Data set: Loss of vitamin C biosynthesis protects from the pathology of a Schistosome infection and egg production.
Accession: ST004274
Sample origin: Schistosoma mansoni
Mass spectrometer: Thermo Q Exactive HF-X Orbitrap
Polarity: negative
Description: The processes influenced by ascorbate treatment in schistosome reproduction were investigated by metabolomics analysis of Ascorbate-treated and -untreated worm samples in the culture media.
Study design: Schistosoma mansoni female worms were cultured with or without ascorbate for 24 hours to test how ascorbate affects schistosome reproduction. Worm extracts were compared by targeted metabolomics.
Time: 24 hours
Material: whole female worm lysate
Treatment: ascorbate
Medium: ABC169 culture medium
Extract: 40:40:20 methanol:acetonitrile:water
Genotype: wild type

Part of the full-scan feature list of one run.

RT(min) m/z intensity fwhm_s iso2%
1.64 258.242 1.1e5 10 -
1.64 173.046 1.1e5 11 -
1.64 446.203 9.8e4 10 -
1.66 135.053 2.2e5 17 -
1.66 256.159 1.8e5 32 -
1.66 280.237 1.4e5 17 -
1.66 97.029 1.3e5 17 -
1.67 255.241 8.7e5 27 -
1.67 109.029 2.2e5 37 -
1.67 103.040 1.6e5 23 -
1.67 205.215 1.3e5 17 -
1.67 158.082 1.3e5 24 -
1.67 205.106 1.0e5 13 -
1.67 203.129 9.8e4 5 -
1.69 187.007 1.3e6 19 -
1.69 132.868 6.4e5 24 -
1.69 214.833 5.8e5 11 -
1.69 136.863 2.0e5 22 -
1.69 225.796 1.9e5 15 -
1.69 198.041 1.6e5 14 -
1.69 118.051 1.5e5 18 -
1.69 229.108 1.4e5 9 -
1.71 223.799 3.0e5 33 -
1.71 255.247 2.0e5 23 -
1.71 182.046 1.1e5 13 -
1.73 146.908 1.5e5 13 -
1.73 193.051 1.3e5 8 -
1.73 105.019 9.5e4 9 -
1.75 113.024 8.7e5 24 -
1.75 216.831 1.9e5 14 -
1.75 135.058 1.3e5 11 -
1.75 147.030 1.2e5 6 -
1.75 123.009 1.1e5 14 -
1.77 135.015 1.0e6 39 -
1.77 98.025 6.5e5 39 -
1.77 171.831 5.6e5 8 -
1.77 134.865 3.3e5 24 -
1.77 181.009 1.0e5 11 -
1.79 173.829 2.2e5 6 -
1.79 207.051 1.8e5 14 -
1.81 167.837 2.0e6 8 -
1.81 169.834 1.7e6 8 -
1.81 171.832 6.1e5 6 -
1.81 385.975 2.6e5 58 -
1.81 134.866 2.4e5 15 -
1.83 127.015 2.2e5 18 -
1.85 160.869 2.9e5 20 -
1.85 95.025 2.0e5 17 -
1.85 179.056 2.0e5 33 -
1.85 255.256 1.9e5 10 -
1.85 179.035 1.2e5 8 -
1.86 842.556 4.6e5 9 -
1.86 96.970 3.7e5 12 -
1.86 844.564 1.1e5 6 -
1.88 158.871 1.2e6 23 -
1.88 135.048 7.2e5 34 -
1.88 160.868 6.3e5 12 -
1.88 116.072 4.8e5 22 -
1.88 176.984 3.7e5 24 -
1.88 178.072 3.6e5 18 -
1.88 162.866 3.4e5 12 -
1.88 163.062 3.3e5 18 -
1.88 271.105 2.5e5 27 -
1.88 167.058 2.0e5 28 -
1.88 192.958 1.9e5 26 -
1.88 255.249 1.5e5 31 -
1.88 78.959 1.4e5 19 -
1.90 172.958 2.5e6 16 -
1.90 255.160 7.2e5 43 -
1.90 75.009 5.7e5 39 -
1.90 96.977 5.1e5 7 -
1.90 185.028 3.7e5 16 -
1.90 186.974 3.6e5 14 -
1.90 109.996 3.4e5 17 -
1.90 105.936 3.4e5 12 -
1.90 232.979 2.2e5 12 -
1.90 839.565 1.8e5 11 -
1.90 201.125 1.6e5 17 -
1.90 255.212 1.5e5 16 -
1.90 125.036 1.2e5 26 -
1.90 94.995 1.1e5 10 -
1.92 259.120 4.7e5 12 -
1.92 199.038 4.4e5 19 -
1.92 885.550 4.4e5 14 -
1.92 212.075 2.8e5 50 -
1.92 289.102 2.6e5 15 -
1.92 820.571 2.5e5 22 -
1.92 868.571 2.1e5 10 -
1.92 817.580 2.1e5 8 -
1.92 780.555 1.2e5 11 -
1.92 846.587 1.2e5 11 -
1.92 721.481 1.2e5 11 -
1.94 76.970 2.5e6 19 -
1.94 270.102 2.0e6 47 -
1.94 599.320 1.7e6 19 -
1.94 134.047 1.0e6 51 -
1.94 354.052 9.1e5 28 -
1.94 255.156 8.8e5 29 -
1.94 217.119 7.5e5 19 -
1.94 154.947 7.3e5 17 -
